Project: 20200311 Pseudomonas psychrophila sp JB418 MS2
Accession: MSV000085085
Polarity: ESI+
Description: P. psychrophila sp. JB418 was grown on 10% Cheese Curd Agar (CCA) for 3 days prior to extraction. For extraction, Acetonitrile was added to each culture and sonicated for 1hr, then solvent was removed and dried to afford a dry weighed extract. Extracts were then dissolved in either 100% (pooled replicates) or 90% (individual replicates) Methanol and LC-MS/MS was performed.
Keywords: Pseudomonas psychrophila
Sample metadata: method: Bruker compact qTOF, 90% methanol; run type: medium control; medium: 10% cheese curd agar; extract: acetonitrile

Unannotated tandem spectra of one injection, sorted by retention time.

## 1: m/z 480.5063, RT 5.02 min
147.0436	20
152.0811	19
155.0903	20
167.0814	19
169.1305	19
181.0970	100
189.0969	19
197.1251	22
199.1048	19
202.0856	20
209.0831	22
227.1171	23
230.1177	23
231.1640	18
258.0800	17
265.0834	16
266.0976	21
275.1015	48
286.0892	20
286.1475	16
292.1265	100
295.1468	35
297.1851	31
324.1063	16
338.1401	24
358.1882	19
365.1532	17
380.6937	17
391.2178	16
421.1836	69
422.1467	22
422.1795	33
451.9828	17
474.2222	18

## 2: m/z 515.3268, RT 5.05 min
183.1477	57
200.1353	17
205.1489	10
211.1446	48
226.8801	9
233.1364	23
245.1879	21
251.1470	23
288.1628	25
306.1567	9
330.7085	33
331.2095	12
336.6848	26
337.1908	13
342.2393	69
344.7116	18
347.1778	18
364.9464	11
365.1837	51
365.6768	13
366.1982	16
374.1008	11
379.2375	30
379.7344	15
380.2395	14
384.7248	21
392.2225	11
393.2347	100
393.2957	14
393.7385	43
394.2306	10
419.8717	10
461.2869	20
478.2737	74
479.2737	23
489.2847	11

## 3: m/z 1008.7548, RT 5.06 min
155.0819	45
169.1338	100
171.1121	21
181.0966	30
181.1358	36
183.1469	73
197.1278	37
198.1303	23
199.1173	21
211.1464	41
212.1077	21
216.1345	28
217.1313	30
223.1765	17
226.1177	31
227.1408	26
230.1171	24
231.1684	40
232.1802	20
235.1059	30
253.1609	20
256.1684	31
258.1045	18
270.1786	23
292.1324	26
294.1753	20
307.1326	26
310.2076	25
336.2018	17
337.1894	18
340.1924	25
376.2152	23
441.3178	37
442.3190	20
731.4499	33
731.9691	23

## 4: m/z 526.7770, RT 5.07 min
166.0850	100
167.0903	13
169.0930	14
169.1126	7
169.9937	8
185.0975	8
199.1080	10
200.1033	11
217.1339	24
219.1501	49
220.1595	9
227.1055	43
244.1326	8
245.1280	22
247.1422	36
248.1471	11
265.1506	37
266.1526	12
316.1627	23
318.1787	17
326.1723	27
330.1774	11
330.6863	11
374.1741	8
395.7754	8
415.2391	8
430.2398	9
443.2463	9
471.2185	45
471.2734	13
472.2332	13
473.2292	15
491.2582	24
492.2612	8
498.4651	8
502.1233	7

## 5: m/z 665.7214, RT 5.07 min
155.0827	29
169.1321	69
181.0932	30
183.1472	80
184.1540	65
195.0780	29
197.1009	40
197.1277	68
200.1138	28
211.1434	95
212.1443	32
217.1389	48
228.1369	46
231.1728	100
245.1193	31
249.1779	66
250.1077	28
250.1701	51
264.1351	28
268.1685	30
277.1534	42
292.1237	34
296.1987	32
317.1100	32
325.9581	28
336.2021	30
342.2364	39
380.2882	32
393.2339	39
405.2052	48
413.2322	45
421.1661	31
535.2541	52
551.9619	39
632.2101	28
648.9747	28

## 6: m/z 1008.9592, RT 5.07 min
155.0830	35
169.1349	100
179.1145	21
183.1479	47
191.1165	44
197.1014	24
197.1277	62
198.1238	43
211.1419	60
213.1492	29
216.1360	48
226.1144	54
231.1729	37
237.1233	22
241.0749	24
245.1260	30
254.1510	22
258.1189	29
261.1117	25
266.1222	32
277.1224	29
297.2005	41
311.2245	36
315.2032	35
324.1720	23
324.2157	34
336.2011	24
337.1967	32
339.2172	23
354.2101	32
407.2725	23
441.3131	37
442.3145	23
600.2372	25
602.3494	24
730.9691	29

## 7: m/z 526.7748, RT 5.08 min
166.0853	100
167.0928	9
169.0987	12
199.1076	9
217.1301	17
219.1485	40
220.1571	9
227.1048	48
228.1119	6
229.1149	7
245.1318	20
247.1470	16
248.1467	7
265.1570	35
288.1760	7
296.1544	7
298.1661	11
298.1952	6
316.1702	15
318.1872	7
319.1872	9
326.1707	33
330.1766	13
330.6817	9
344.1965	5
374.1790	9
415.2261	9
420.2267	6
429.2365	5
443.2334	10
471.2230	49
472.2213	8
472.2617	5
473.2303	8
491.2451	17
492.2419	6

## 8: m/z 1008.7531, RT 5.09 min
155.0815	37
169.1358	100
181.1004	31
183.1486	82
195.1126	22
197.1227	47
198.1205	52
199.1113	21
209.1272	32
211.1411	47
212.1583	21
216.1394	53
217.1301	43
218.1366	20
226.1288	54
230.1081	21
231.1657	65
239.1521	45
241.0780	21
245.1382	22
258.1081	25
274.0942	25
277.1122	30
292.1307	28
294.1353	24
294.1676	22
310.2097	27
330.2245	23
337.1933	23
367.2293	28
393.2239	30
407.2284	21
423.2186	25
439.2640	22
576.8458	21
730.9641	29

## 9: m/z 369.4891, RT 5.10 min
166.0871	85
166.9920	8
167.0881	15
193.0230	8
219.1510	21
221.0758	7
247.1475	18
253.0302	8
276.1775	7
290.8901	7
296.1671	7
311.1270	7
317.0758	9
318.1775	8
320.1339	8
335.1326	8
343.1414	53
344.1455	11
352.6502	7
356.1311	6
356.6504	9
357.1384	100
357.7129	7
358.1380	12
366.1481	34
367.1357	6

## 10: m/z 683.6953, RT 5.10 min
147.0452	22
148.0755	19
167.0781	19
169.1301	28
182.1361	19
183.1574	23
211.1459	38
231.1694	100
232.1724	20
245.1874	19
249.1562	50
251.1853	17
270.1874	17
277.1491	23
285.1691	21
293.1803	19
295.1331	17
343.1181	21
357.1906	23
360.2021	19
385.6779	17
402.1978	18
405.2166	19
438.1787	20
441.1895	18
474.7278	17
511.3522	17
546.5368	20
559.5753	19
566.6370	21
576.3130	24
576.3501	26
597.4686	19
623.9498	18
644.7131	21
645.1042	22

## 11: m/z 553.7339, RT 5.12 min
147.9992	12
166.0881	39
201.9939	16
218.0609	18
220.0020	13
222.0172	16
228.0473	16
247.0726	12
247.1460	22
255.0735	14
269.0624	15
271.0479	19
273.0632	14
294.0987	22
300.0688	15
343.1437	13
357.1408	33
358.1479	13
366.1482	22
368.1074	13
369.0861	13
398.6668	13
406.6736	22
407.6646	100
408.1643	46
420.6541	15
421.1663	14
421.6615	59
421.7134	18
421.7384	14
422.1581	60
422.6636	14
443.3843	13
457.2027	27
471.1907	13
480.2198	13

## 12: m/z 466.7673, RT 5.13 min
157.9995	21
173.1156	29
182.0991	21
183.1500	100
184.1664	20
200.1116	28
202.0161	21
211.1502	44
225.1288	41
227.1058	25
228.1814	25
229.1071	47
233.1625	18
236.1186	17
242.1591	19
245.1887	95
246.1885	29
261.1546	26
271.8335	17
296.1656	17
311.2132	28
326.7675	19
339.2036	32
340.2079	44
342.1957	32
347.1794	53
348.1506	19
355.6736	17
359.2146	18
382.2635	19
387.3716	18
400.3687	17
410.2509	56
411.2421	33
438.2236	26
438.2775	17

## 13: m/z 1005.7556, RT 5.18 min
155.0804	44
169.1360	100
170.1385	22
181.1002	21
183.1486	76
192.1046	17
197.1293	85
198.1291	44
199.1264	20
211.1419	52
216.1356	44
226.1177	94
226.1487	19
231.1683	88
233.1258	25
256.1630	18
258.1080	33
268.1586	17
277.1199	22
292.1310	26
297.1906	17
306.1490	17
307.1249	21
310.2142	37
315.2016	28
356.1967	21
367.2367	17
393.2202	37
410.2564	18
421.1692	29
425.2491	18
441.3058	72
480.2193	27
576.3503	17
730.9498	26
731.4613	23

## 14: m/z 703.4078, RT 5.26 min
155.0830	26
169.1334	42
181.0954	34
183.1483	27
195.0755	22
197.1284	38
197.1515	16
199.1128	17
199.1807	34
200.1891	17
204.1378	13
217.1357	22
226.1571	20
227.1774	66
231.1694	100
239.1510	17
241.0891	22
241.1161	12
249.1500	15
258.1211	23
277.1542	20
279.2336	17
292.1303	21
293.1301	13
324.2260	13
337.1864	13
421.1671	17
441.3123	18
442.7205	13
469.8942	14
471.2199	13
514.8629	14
518.3134	19
569.2933	13
588.9950	26
647.3268	21

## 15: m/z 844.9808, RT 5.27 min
155.0827	60
155.1210	34
169.1330	51
178.1429	26
180.1017	26
182.1001	28
183.1479	51
184.1549	30
197.1345	36
198.1163	33
210.1141	27
211.1453	60
211.1709	29
213.1562	36
216.1123	32
216.1325	46
226.1198	28
227.1347	29
227.1714	38
231.1696	100
234.1393	29
245.1246	30
251.1435	32
255.1722	37
255.1931	30
263.1393	41
311.2182	26
312.1844	28
338.1391	32
342.1721	28
354.2169	32
588.3401	38
621.3770	30
630.3643	32
644.8970	31
736.4320	29

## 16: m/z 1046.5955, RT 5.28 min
155.0825	22
169.1339	94
172.1114	25
179.1213	14
181.0959	24
182.0962	15
183.1485	100
191.1192	17
197.1321	38
198.1217	22
200.1028	15
201.1217	23
211.1440	55
216.1354	19
217.1327	28
219.0865	20
226.1192	41
227.1266	17
231.1710	36
233.1280	16
239.1447	23
243.1426	15
258.1133	29
280.1680	14
292.1368	14
310.2214	19
326.1732	14
339.1975	38
339.2379	18
344.1266	14
421.1648	17
441.3078	25
480.2185	19
585.2838	14
656.3005	14
730.9756	16

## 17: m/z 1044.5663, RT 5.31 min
153.1037	24
155.0806	44
169.1351	76
171.0773	16
172.1055	17
181.1016	47
183.1505	100
184.1491	16
197.1310	48
198.1258	17
200.1046	15
207.1142	15
211.1441	67
219.0879	28
226.1169	46
231.1719	56
233.1279	20
242.1507	23
246.1329	14
247.0769	18
250.1551	18
258.1071	23
280.1673	16
310.2166	22
339.2035	47
354.2252	21
365.2119	15
367.2481	18
393.2212	21
410.2408	14
421.1724	25
441.3090	64
547.8445	15
672.9541	14
730.9465	15
731.4501	17

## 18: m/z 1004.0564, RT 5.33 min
153.1045	27
155.0903	40
167.0843	27
169.1309	99
171.1127	29
181.0976	48
181.1180	29
183.1518	53
184.1561	29
197.1287	69
209.1316	26
211.1447	46
212.1002	33
216.1320	29
226.1144	62
227.1075	35
231.1693	100
233.1385	41
233.1671	31
235.1318	29
246.1359	33
258.1125	34
294.1456	32
298.1722	26
310.2134	48
341.1764	36
342.1936	26
365.1949	26
367.2325	31
393.2115	36
405.2130	28
410.2355	27
421.1806	30
441.3094	53
491.2712	33
575.3755	29

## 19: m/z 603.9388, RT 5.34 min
168.0094	17
171.0755	26
182.0806	100
183.1513	65
184.1534	15
191.0814	21
197.1115	14
199.1709	17
200.0952	15
219.0825	52
219.1253	27
242.1525	22
247.0702	27
261.1280	14
273.0936	20
295.1179	18
295.1673	29
299.0468	17
307.1496	14
314.7825	29
321.0974	15
333.0976	15
340.1950	18
343.1689	15
381.6707	14
382.1485	17
408.2364	18
435.1423	16
438.2120	19
486.3615	14
523.5783	20
588.9738	18
593.6332	18
597.5980	35
598.2630	20
603.9393	79

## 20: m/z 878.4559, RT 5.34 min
145.0537	10
154.1072	10
155.0807	23
169.1091	12
169.1331	59
183.1480	20
217.1382	10
229.0345	10
231.1812	12
239.0885	12
239.1490	10
241.0604	15
255.0775	16
255.0997	10
265.0752	11
266.0334	10
271.0503	14
282.1054	12
283.0796	12
285.0808	10
295.1427	11
296.2010	10
308.0680	15
324.0997	12
328.0710	10
336.1096	10
338.1424	15
339.0999	11
339.1551	11
437.2026	12
438.1805	11
589.2756	13
603.3113	12
819.9239	12
868.9317	11
878.4460	100

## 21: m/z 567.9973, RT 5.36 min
155.0819	30
167.0817	22
169.1341	100
170.1401	30
183.1465	41
195.0753	17
197.1323	18
213.0882	34
217.1368	18
226.1538	19
231.1666	50
241.0795	27
268.2100	15
284.1400	21
310.2077	19
310.3079	16
324.2421	18
338.1277	45
354.1377	16
373.2146	21
404.7220	22
409.2111	17
409.2523	18
410.2612	17
437.2130	37
438.2026	15
461.2719	21
461.7363	16
465.2144	23
510.7953	22
511.3069	16
517.2684	15
522.2724	18
527.0449	15
550.3083	33
558.3512	15

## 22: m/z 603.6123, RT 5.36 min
155.0774	11
165.0550	21
171.0878	8
172.1069	17
181.1024	7
182.0821	100
183.0813	11
183.1488	27
201.1308	8
211.1426	22
212.1484	7
219.0779	20
219.0914	15
227.1711	19
228.1797	8
234.1817	10
235.1171	8
247.0828	15
255.0776	7
286.1060	8
295.1652	21
296.1660	11
322.1010	9
339.1990	21
342.1774	7
352.1660	8
366.2254	8
386.1352	7
387.1293	7
524.2631	9
558.3253	8
593.9617	8
594.2946	12
597.9634	12
598.3527	10
603.6047	73

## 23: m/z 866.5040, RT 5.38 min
155.0851	23
167.0737	9
167.1277	10
169.1377	27
171.1113	9
181.1015	9
183.1504	22
187.1421	10
195.1146	19
197.1290	24
198.0893	8
200.1392	12
211.1406	16
211.1612	11
217.1290	17
226.1145	14
227.1001	10
231.1669	14
240.0651	9
279.1678	11
296.1294	11
338.1469	9
342.1878	20
360.2040	9
369.1003	9
409.2488	9
441.3081	9
473.2757	100
474.2816	36
505.2664	9
735.8809	8
764.3788	12
862.9689	11
863.0118	13
863.4700	15
863.4995	12

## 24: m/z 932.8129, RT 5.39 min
153.1042	17
169.1322	65
173.1309	46
183.1469	100
195.1101	21
197.1301	32
198.1297	43
199.1078	57
201.1303	23
211.1419	23
216.1247	20
217.1446	18
226.1198	96
227.1003	59
227.1390	16
230.1136	16
231.1715	29
233.1274	24
244.0864	15
245.1195	16
249.1236	29
268.1681	28
294.1971	17
308.1933	24
323.1384	32
326.1807	38
340.1629	59
341.1687	21
409.2294	17
428.2003	18
441.3111	19
453.2451	32
475.2189	50
476.2299	19
583.3183	22
653.3565	36

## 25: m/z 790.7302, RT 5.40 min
155.0804	17
155.1216	13
162.1107	15
169.1309	19
173.1295	39
181.0949	25
183.1469	20
199.1010	15
200.1399	100
211.1440	17
226.0711	13
227.1157	34
228.1384	22
229.1472	24
235.1248	16
271.0925	13
279.1902	15
286.0784	14
311.1585	18
365.2087	14
368.1144	13
368.1371	13
382.2788	19
471.2284	13
475.2402	14
476.2404	14
504.0053	14
523.2446	13
523.3319	13
537.2966	14
572.7070	14
606.2493	13
713.0175	14
715.3446	14
715.7049	14
716.3647	23

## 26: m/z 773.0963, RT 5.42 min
150.0565	34
167.1177	22
183.1104	52
195.1171	34
198.1252	26
199.1223	17
200.1064	24
200.1410	100
213.1148	15
217.1349	31
218.1412	15
227.1017	25
228.1382	17
229.1264	15
245.1300	16
249.1254	16
294.1970	33
326.1707	35
343.1995	14
361.6577	15
380.1881	15
382.2513	15
396.2599	16
405.2060	16
409.2241	14
436.2387	16
475.2569	31
500.8073	15
516.8125	19
523.8118	15
537.2993	18
583.3235	25
584.3185	15
620.2871	15
621.2606	15
732.7402	15

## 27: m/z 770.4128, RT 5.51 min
155.0787	21
169.1330	50
181.0977	33
183.1499	27
185.1803	10
197.1386	14
209.0909	10
211.1463	13
212.1055	13
219.1127	13
227.1098	17
231.1710	100
232.1703	13
233.1644	67
234.1735	27
255.1069	19
261.1574	36
292.1348	12
298.0483	11
307.1685	11
315.1133	10
374.2411	11
375.1805	12
403.1819	12
406.7047	14
421.1795	11
428.1662	14
441.3139	11
480.2459	23
522.7201	10
536.7909	12
565.2943	11
608.2845	15
623.3120	12
693.3600	10
701.0170	11

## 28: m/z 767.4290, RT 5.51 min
155.0767	10
155.0980	7
169.1360	23
181.0965	8
183.1483	23
184.1474	9
197.1450	9
211.1454	11
217.1315	8
226.1608	9
227.1109	13
231.1680	100
232.1642	8
233.1638	34
240.0926	7
255.1088	7
261.1570	19
277.1660	12
324.2305	7
336.2093	9
346.1452	9
374.2429	10
386.1427	7
393.2177	9
405.2388	9
407.2203	8
441.3076	8
461.2202	7
480.2407	10
480.7511	7
534.2440	9
536.7806	12
537.2848	10
613.3033	8
615.8995	8
694.0287	7

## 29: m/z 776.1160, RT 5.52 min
167.1114	18
169.1310	37
170.1337	18
181.0989	23
183.1515	56
184.1677	19
191.1172	38
197.1291	17
217.1341	27
219.1147	77
226.1201	19
227.0994	22
229.1172	20
231.1761	100
232.1732	23
233.1704	21
258.1154	23
266.1835	17
280.1678	18
319.0713	17
327.1513	18
329.1438	18
332.1995	33
336.2152	18
337.2115	25
406.7005	20
407.2162	30
412.8126	19
417.3057	18
441.3117	22
441.3677	18
444.3231	26
561.3303	23
580.3720	21
608.3481	27
764.7900	18

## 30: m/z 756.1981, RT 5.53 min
155.0836	31
167.0814	18
169.1364	39
171.1163	100
172.1111	38
181.0979	27
183.1512	18
185.1643	15
197.1349	28
211.1564	18
226.1175	27
227.1790	18
231.1709	64
231.2095	18
232.1678	15
233.1355	65
234.1667	25
261.1355	29
268.1570	17
298.1902	16
327.6974	14
338.0961	14
338.2382	16
382.2287	18
395.1616	16
411.6924	20
421.1878	18
441.3004	20
464.1719	17
483.7639	16
539.3061	16
549.7778	16
581.2946	15
600.2963	19
614.3287	14
720.7311	14

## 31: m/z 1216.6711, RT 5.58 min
155.0836	54
159.0906	35
169.1082	19
169.1334	61
171.1100	19
172.1131	18
173.1244	23
181.0971	40
183.1482	100
187.1433	37
194.1172	27
195.1137	31
197.1291	51
198.1260	30
199.1087	24
201.1289	17
211.1413	46
212.1273	23
217.1079	21
217.1318	43
226.1193	36
226.1659	21
227.1135	27
230.1339	18
231.1546	19
231.1767	30
245.1374	17
251.1475	24
296.1837	17
311.1670	17
313.1587	23
325.2069	21
339.2211	21
367.2296	18
425.2538	20
441.3021	31

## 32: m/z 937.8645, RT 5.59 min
155.0797	22
155.0959	23
169.1342	100
173.1268	25
181.1008	71
183.1475	52
197.1307	73
200.1091	22
211.1432	72
216.1007	29
217.1049	26
217.1335	26
223.1582	22
226.1174	35
231.1681	76
232.1800	25
245.0911	27
254.1502	22
258.1100	31
266.1563	21
292.1284	44
294.1829	27
296.1605	22
310.2126	33
367.2401	23
421.1748	46
441.3080	55
442.3080	29
547.8300	26
633.3989	21
675.8389	43
676.3425	29
676.8415	35
730.9403	36
731.4464	32
773.9017	26

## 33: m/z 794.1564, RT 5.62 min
153.1480	15
155.0803	27
164.0653	31
169.1349	33
170.1354	18
181.0940	33
182.0598	27
191.1240	17
212.0716	54
213.1748	14
215.1437	28
217.1469	26
219.1331	16
224.1452	15
229.1223	17
230.0819	25
231.1732	100
232.1834	16
241.1424	18
245.1276	28
258.1245	22
268.1614	17
309.1278	20
310.1433	16
326.1750	19
338.1360	18
368.1947	15
377.2085	16
410.1455	20
420.1934	15
421.1697	20
424.6898	17
464.1553	15
474.1049	17
563.2694	25
598.8354	17

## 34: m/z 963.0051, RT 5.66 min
155.0813	40
159.0950	29
169.1325	100
170.1304	19
171.0761	20
171.1129	22
173.1279	76
181.0625	20
181.0987	47
183.1130	18
183.1499	83
185.1016	17
187.1454	50
195.1107	29
197.1278	21
198.1256	22
199.0713	28
201.1239	46
203.1026	17
211.1427	49
212.1038	20
216.0948	36
217.0764	23
217.1428	20
226.1213	70
231.1699	18
233.1276	21
235.1198	32
245.1271	29
251.1587	21
278.1622	35
292.1250	19
300.1851	17
323.1805	22
364.2519	19
367.2360	20

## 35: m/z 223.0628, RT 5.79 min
145.9844	6
146.9805	10
147.1141	6
150.9800	5
151.0226	35
154.9549	5
160.9741	5
162.9659	8
162.9896	11
163.1139	8
164.9803	8
165.0119	10
165.9744	8
169.0300	5
178.0116	8
178.9716	12
184.9865	8
190.9994	100
191.9974	10
192.0184	10
192.8974	10
193.0041	18
195.0111	12
207.0403	27
208.0386	17
208.0636	10
209.0130	83
210.0139	8
210.0742	5
211.0194	9
211.9933	8
212.0348	9
214.9863	10

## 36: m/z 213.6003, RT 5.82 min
144.9960	9
145.0629	15
147.9802	7
149.1351	9
149.9396	100
149.9699	11
150.9538	11
150.9920	14
151.9410	29
152.9682	7
152.9978	9
154.9364	11
155.0068	7
157.0275	9
159.9434	8
161.9555	16
162.9781	8
163.9563	34
164.8864	10
165.9472	11
166.9422	10
166.9962	5
167.9594	10
167.9828	5
168.9553	11
169.0834	11
173.0274	7
177.0341	10
183.0163	7
187.0015	8
195.9849	7
211.1630	9

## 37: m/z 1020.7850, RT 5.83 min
155.0833	22
169.1331	23
173.1277	74
181.1024	24
183.1490	70
185.0993	21
197.1232	29
198.1254	19
199.1040	34
201.1240	100
211.1395	30
212.1013	25
215.1409	26
216.0930	20
217.1284	41
226.1158	45
226.1469	25
227.1006	70
231.1137	20
231.1679	19
233.1259	23
245.1281	24
249.1283	45
251.1443	23
252.1386	25
282.1136	20
300.1891	41
301.1923	19
326.1656	23
337.2260	30
340.1678	34
365.2122	24
453.2483	33
463.2609	20
475.2281	37
477.2263	20

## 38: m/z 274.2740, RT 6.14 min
144.9585	6
145.9982	6
146.9683	6
155.0033	5
160.9277	6
163.9895	5
164.8799	6
166.9472	8
170.0907	7
174.8679	7
174.9982	7
179.0285	6
180.8439	5
183.0295	8
197.0325	6
198.2314	8
199.0750	7
200.8554	11
203.9353	8
207.8802	6
211.0697	6
212.2417	8
216.0409	7
219.0026	6
224.9245	6
224.9768	9
230.1897	7
230.2442	26
236.9134	6
240.1381	6
250.8638	7
256.2615	64
256.3157	9
257.2794	9
258.8743	7
274.2772	100

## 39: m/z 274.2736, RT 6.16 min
150.9930	14
154.9946	12
159.0807	8
160.9214	11
162.0856	6
162.9131	6
162.9320	7
163.9276	8
178.9260	6
180.8416	11
182.9875	7
188.9422	8
190.8307	11
190.8651	7
193.9254	10
194.8382	11
197.0414	6
198.8643	6
204.8928	7
206.8939	6
207.0159	9
208.1980	7
210.8738	7
212.2367	24
213.0860	8
226.1739	10
228.2339	6
230.0986	7
230.2462	19
231.2574	19
232.8349	6
247.1406	9
248.9783	8
254.1373	6
256.2649	42
274.2715	100

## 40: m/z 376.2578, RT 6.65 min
148.9929	11
152.9492	12
157.0087	10
160.9892	11
164.9417	13
190.9710	11
191.1190	18
207.0522	11
208.1413	30
208.8828	13
209.1302	71
210.1250	11
216.8928	15
218.1284	43
219.0063	11
219.1059	21
221.9250	12
229.0237	11
230.9037	12
237.8821	12
247.0051	12
262.8113	14
269.0818	11
271.9833	12
275.1730	58
286.1906	13
292.1983	96
293.1840	71
293.2175	17
298.7963	12
302.1823	68
303.1946	12
305.2953	22
334.2368	13
368.1816	11
376.2628	100
